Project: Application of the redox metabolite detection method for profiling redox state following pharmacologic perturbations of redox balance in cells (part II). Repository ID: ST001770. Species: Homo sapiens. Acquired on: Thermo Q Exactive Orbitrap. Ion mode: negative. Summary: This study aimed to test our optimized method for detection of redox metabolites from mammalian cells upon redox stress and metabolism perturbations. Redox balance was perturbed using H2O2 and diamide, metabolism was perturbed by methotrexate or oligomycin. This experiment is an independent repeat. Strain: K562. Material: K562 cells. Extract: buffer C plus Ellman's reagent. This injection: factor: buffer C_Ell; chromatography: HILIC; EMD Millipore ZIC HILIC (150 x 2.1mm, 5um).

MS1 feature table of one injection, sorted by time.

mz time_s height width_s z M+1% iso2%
313.079 102 4.3e5 6 - - -
327.233 102 4.1e5 7 1 30 -
688.496 102 3.9e5 17 1 28 -
311.296 102 3.7e5 9 - - -
259.111 102 3.4e5 8 2 22 -
776.556 102 3.3e5 13 - - -
840.546 102 2.7e5 11 - - -
736.496 102 2.2e5 9 - - -
343.171 102 2.1e5 8 - - -
366.347 102 2.0e5 6 - - -
329.249 102 2.0e5 12 - - -
368.362 102 1.7e5 4 - - -
672.499 102 1.5e5 28 - - -
429.374 102 1.3e5 8 - - -
697.485 102 1.2e5 17 - - -
419.258 102 1.2e5 4 - - -
295.265 102 1.1e5 6 - - -
305.249 102 1.1e5 4 - - -
647.620 102 1.1e5 4 - - -
646.616 102 9.6e4 20 - - -
390.269 102 8.9e4 9 - - -
618.585 102 8.9e4 6 1 56 -
240.059 102 8.7e4 4 - - -
266.120 102 8.6e4 8 - - -
292.192 102 7.9e4 14 - - -
388.253 103 3.5e5 10 - - -
673.485 103 3.2e5 26 - - -
689.478 103 1.9e5 8 - - -
297.153 104 9.5e5 10 - - -
778.566 104 5.6e5 21 - - -
761.551 104 4.7e5 19 - - -
845.580 104 4.5e5 19 - - -
321.174 104 4.2e5 10 - - -
645.452 104 4.1e5 8 - - -
738.496 104 3.2e5 13 - - -
509.289 104 2.6e5 10 1 46 -
674.489 104 2.4e5 22 - - -
307.264 104 2.3e5 5 - - -
94.068 104 2.1e5 17 - - -
88.062 104 2.0e5 9 - - -
94.067 104 2.0e5 9 - - -
828.580 104 2.0e5 11 - - -
225.222 104 2.0e5 6 - - -
88.063 104 1.9e5 19 - - -
362.237 104 1.3e5 4 - - -
267.233 105 4.6e5 12 - - -
299.259 106 9.3e5 8 - - -
806.596 106 8.7e5 49 - - -
293.143 106 5.8e5 7 2 50 -
388.156 106 4.0e5 11 - - -
123.999 106 3.5e5 13 - - -
259.984 106 3.2e5 7 - - -
233.155 106 3.2e5 18 - - -
383.281 106 3.2e5 10 - - -
168.966 106 3.2e5 11 - - -
239.202 106 3.1e5 7 - - -
369.981 106 2.9e5 6 - - -
805.583 106 2.8e5 19 - - -
303.233 106 2.4e5 10 - - -
481.038 106 2.3e5 11 - - -
91.289 106 2.1e5 19 - - -
324.291 106 2.0e5 13 - - -
277.145 106 2.0e5 15 - - -
371.292 106 1.7e5 6 - - -
227.016 106 1.6e5 6 - - -
338.270 106 1.5e5 12 - - -
391.025 107 9.6e5 8 1 23 -
224.002 107 5.7e5 8 - - -
260.992 108 1.0e6 8 - - -
334.994 108 9.0e5 9 - - -
291.125 108 7.0e5 10 2 51 -
275.979 108 6.7e5 10 - - -
225.186 108 6.0e5 6 - - -
271.228 108 5.6e5 13 - - -
834.986 108 5.6e5 8 - - -
290.991 108 4.7e5 11 - - -
368.289 108 4.4e5 8 - - -
522.284 108 4.2e5 15 - - -
522.921 108 3.8e5 5 - - -
167.005 108 3.8e5 11 - - -
305.019 108 3.5e5 9 - - -
272.124 108 3.4e5 7 - - -
407.165 108 2.8e5 7 - - -
105.751 108 2.8e5 8 - - -
506.979 108 2.6e5 4 - - -
485.993 108 2.4e5 6 - - -
101.061 108 2.4e5 11 - - -
269.212 108 2.4e5 12 - - -
251.013 108 2.3e5 7 - - -
752.551 108 2.2e5 17 - - -
492.962 108 2.1e5 4 - - -
289.980 108 2.0e5 5 - - -
610.375 108 1.9e5 6 - - -
298.157 108 1.9e5 12 - - -
508.906 108 1.8e5 8 - - -
334.982 108 1.8e5 10 - - -
295.228 108 1.8e5 8 - - -
337.013 108 1.7e5 11 - - -
289.024 108 1.7e5 6 - - -
94.753 108 1.6e5 8 - - -
